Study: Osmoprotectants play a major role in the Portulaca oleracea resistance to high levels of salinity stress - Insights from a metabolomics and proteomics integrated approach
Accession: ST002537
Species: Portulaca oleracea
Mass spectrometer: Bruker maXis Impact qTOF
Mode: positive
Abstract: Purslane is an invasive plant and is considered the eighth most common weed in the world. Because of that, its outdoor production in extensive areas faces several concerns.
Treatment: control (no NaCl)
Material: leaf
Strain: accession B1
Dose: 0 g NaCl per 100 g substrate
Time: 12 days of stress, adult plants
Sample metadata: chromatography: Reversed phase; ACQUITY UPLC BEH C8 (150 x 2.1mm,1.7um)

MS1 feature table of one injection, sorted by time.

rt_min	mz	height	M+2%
6.39	991.052	8.0e2	-
6.39	299.259	7.9e2	-
6.39	720.527	7.8e2	-
6.39	699.549	1.5e3	-
6.39	495.834	1.3e3	-
6.39	331.923	1.1e3	-
6.39	718.779	9.5e2	-
6.39	661.816	8.6e2	-
6.40	300.895	8.6e2	-
6.40	1071.273	8.0e2	-
6.40	839.101	7.9e2	-
6.40	497.456	7.9e2	-
6.41	739.539	1.2e3	-
6.41	874.636	1.1e3	-
6.41	983.705	1.0e3	-
6.41	308.192	8.6e2	-
6.41	933.684	8.2e2	-
6.41	893.978	7.8e2	-
6.42	581.548	1.4e3	-
6.42	345.140	1.1e3	-
6.42	678.619	7.7e2	-
6.43	764.609	1.3e3	-
6.43	816.648	1.3e3	-
6.43	808.594	1.1e3	-
6.43	486.307	8.4e2	-
6.43	642.803	7.7e2	-
6.44	817.652	1.1e3	-
6.44	816.593	8.6e2	-
6.44	933.347	1.1e3	-
6.44	868.123	9.9e2	-
6.45	639.575	1.2e3	-
6.45	897.144	9.4e2	-
6.45	453.785	9.3e2	-
6.45	1010.735	8.4e2	-
6.45	781.059	7.9e2	-
6.46	758.222	9.8e2	-
6.46	913.329	8.4e2	-
6.47	933.011	1.2e3	-
6.47	377.327	9.1e2	-
6.47	787.602	7.6e2	-
6.48	894.317	1.4e3	-
6.48	767.634	1.4e3	-
6.48	810.080	1.0e3	-
6.48	751.538	9.0e2	-
6.48	739.203	8.2e2	-
6.48	797.916	7.8e2	-
6.49	359.317	9.1e2	-
6.49	925.663	8.8e2	-
6.49	770.643	1.0e3	-
6.49	758.554	9.7e2	-
6.49	510.851	9.0e2	-
6.49	894.652	9.0e2	-
6.49	345.135	8.0e2	-
6.50	429.373	8.7e2	-
6.50	739.871	8.6e2	-
6.50	368.426	7.6e2	-
6.51	747.607	1.1e3	-
6.52	838.600	1.1e3	-
6.52	855.956	1.0e3	-
6.52	952.692	1.0e3	-
6.52	378.900	9.7e2	-
6.52	308.195	8.5e2	-
6.52	817.266	8.0e2	-
6.53	878.818	1.4e3	-
6.53	751.630	1.3e3	-
6.53	926.166	1.1e3	-
6.53	482.406	1.0e3	-
6.53	300.896	8.6e2	-
6.53	678.619	7.8e2	-
6.54	778.566	1.2e3	-
6.54	1012.726	8.5e2	-
6.54	531.853	8.5e2	-
6.55	433.332	8.2e2	-
6.55	486.307	8.2e2	-
6.55	295.299	7.9e2	-
6.56	306.894	9.7e2	-
6.56	661.816	9.5e2	-
6.56	511.472	8.1e2	-
6.56	984.709	8.0e2	-
6.56	680.482	7.7e2	-
6.57	496.421	8.8e2	-
6.58	461.364	1.1e3	-
6.59	683.573	9.3e2	-
6.59	718.780	8.8e2	-
6.60	549.408	1.2e3	-
6.61	758.222	9.6e2	-
6.62	720.527	8.2e2	-
6.62	313.274	8.1e2	-
6.62	836.610	8.0e2	-
6.64	550.629	9.1e2	-
6.64	855.959	8.7e2	-
6.64	345.138	8.1e2	-
6.64	832.241	7.6e2	-
6.64	971.707	9.8e2	-
6.64	299.875	8.4e2	-
6.65	778.234	1.4e3	-
6.65	952.358	1.2e3	-
6.65	545.458	1.1e3	-
6.65	722.517	9.9e2	-
6.65	315.157	9.4e2	-
6.65	397.271	8.0e2	-
6.66	644.532	1.2e3	-
6.66	354.284	9.8e2	-
6.66	747.798	9.7e2	-
6.66	518.531	7.7e2	-
6.67	894.317	1.2e3	-
6.67	751.537	9.5e2	-
6.67	431.242	9.0e2	-
6.67	883.774	8.6e2	-
6.68	341.305	1.0e3	-
6.68	797.913	9.3e2	-
6.68	952.696	8.4e2	-
6.69	681.494	1.3e3	-
6.69	484.497	1.2e3	-
6.69	894.544	1.1e3	-
6.69	758.885	1.5e3	-
6.69	781.060	9.8e2	-
6.69	835.942	8.1e2	-
6.70	540.460	1.3e3	-
6.70	500.519	9.6e2	-
6.70	550.629	9.1e2	-
6.70	490.861	9.0e2	-
6.71	473.830	8.4e2	-
6.71	322.916	7.9e2	-
6.71	353.266	7.6e2	-
6.71	739.203	7.6e2	-
6.72	855.623	1.2e3	-
6.72	926.165	8.1e2	-
6.74	1010.400	8.6e2	-
6.74	983.707	8.0e2	-
6.74	752.038	7.7e2	-
6.74	449.375	1.1e3	-
6.74	409.383	8.4e2	-
6.74	468.391	8.2e2	-
6.74	662.150	8.1e2	-
6.74	900.752	8.0e2	-
6.75	444.421	1.4e3	-
6.75	700.511	8.8e2	-
6.75	406.331	8.8e2	-
6.75	438.380	8.7e2	-
6.75	719.855	8.4e2	-
6.76	875.304	9.2e2	-
6.76	623.033	9.0e2	-
6.76	306.895	9.0e2	-
6.76	874.640	8.4e2	-
6.77	892.535	1.5e3	-
6.77	810.081	1.1e3	-
6.77	991.387	8.3e2	-
6.77	315.157	8.3e2	-
6.77	571.388	8.2e2	-
6.78	700.844	1.1e3	-
6.78	465.350	1.0e3	-
6.78	420.320	8.1e2	-
6.79	486.307	9.3e2	-
6.79	816.594	8.6e2	-
6.79	984.205	8.3e2	-
6.79	777.899	7.8e2	-
6.79	371.102	7.7e2	-
6.79	1012.727	9.8e2	-
6.79	359.317	8.1e2	-
6.80	393.297	1.5e3	-
6.80	867.620	8.9e2	-
6.80	835.941	8.4e2	-
6.80	549.408	8.3e2	-
6.80	954.684	7.9e2	-
6.80	805.841	7.9e2	-
6.81	894.651	8.7e2	-
6.84	809.580	1.1e3	-
6.84	331.923	9.4e2	-
6.84	308.194	8.5e2	-
6.84	511.473	7.6e2	-
6.84	896.643	1.0e3	-
6.84	661.814	9.2e2	-
6.84	468.391	8.1e2	-
6.84	483.344	7.8e2	-
6.85	300.898	9.5e2	-
6.85	758.223	8.7e2	-
6.85	883.774	8.4e2	-
6.85	781.060	7.9e2	-
6.85	377.328	7.9e2	-
6.85	642.803	7.8e2	-
6.86	842.663	1.1e3	-
6.87	300.932	9.1e2	-
6.87	430.910	8.9e2	-
6.87	1071.769	7.8e2	-
6.88	748.614	1.2e3	-
6.88	495.833	1.1e3	-
6.88	383.368	1.0e3	-
6.88	1041.747	9.8e2	-
6.88	879.822	9.4e2	-
6.88	797.914	8.6e2	-
6.89	360.324	9.0e2	-
6.89	955.184	7.6e2	-
6.89	345.138	9.2e2	-
6.90	932.679	9.7e2	-
6.90	313.275	9.4e2	-
6.90	739.871	9.1e2	-
6.90	433.333	8.8e2	-
6.90	378.901	8.4e2	-
6.91	899.748	1.4e3	-
